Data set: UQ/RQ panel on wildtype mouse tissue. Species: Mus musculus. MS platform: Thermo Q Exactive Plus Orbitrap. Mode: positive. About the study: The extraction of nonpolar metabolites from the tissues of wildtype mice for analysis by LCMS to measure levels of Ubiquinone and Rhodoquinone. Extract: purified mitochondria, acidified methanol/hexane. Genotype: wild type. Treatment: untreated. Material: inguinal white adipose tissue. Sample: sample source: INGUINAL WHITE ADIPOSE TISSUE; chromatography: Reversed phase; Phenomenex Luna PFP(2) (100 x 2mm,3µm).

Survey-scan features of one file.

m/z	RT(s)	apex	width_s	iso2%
690.524	495	1.6e4	7	-
814.627	496	1.6e4	2	-
906.845	496	3.8e4	4	-
659.517	496	1.4e4	3	-
649.447	496	2.1e4	4	-
733.546	496	1.4e4	5	-
749.548	496	1.4e4	6	-
889.663	496	1.8e4	5	-
773.429	496	1.7e4	1	-
901.750	496	1.6e4	2	-
705.511	496	1.5e4	10	-
882.666	496	1.4e4	2	-
870.709	496	3.0e4	1	-
935.705	496	2.8e4	4	-
928.772	496	2.7e4	3	-
661.505	496	2.5e4	62	-
943.713	496	2.5e4	3	-
939.722	496	2.4e4	5	-
791.546	496	2.2e4	10	-
835.576	496	2.2e4	1	-
952.788	496	2.1e4	3	-
886.699	496	2.0e4	5	-
645.508	496	1.9e4	23	-
884.672	496	1.8e4	1	-
760.578	497	1.8e4	9	-
914.730	497	1.6e4	3	-
746.566	497	1.4e4	5	-
639.411	497	1.4e4	11	-
858.676	497	1.4e4	2	-
801.606	497	1.4e4	2	-
936.842	497	1.7e4	2	-
648.478	497	1.8e4	5	-
727.468	497	1.6e4	1	-
942.729	497	1.4e4	3	-
952.774	497	1.8e4	3	-
887.693	497	1.6e4	1	-
689.525	497	1.5e4	2	-
632.557	497	1.5e4	5	-
656.524	497	1.4e4	3	-
877.729	497	1.4e4	6	-
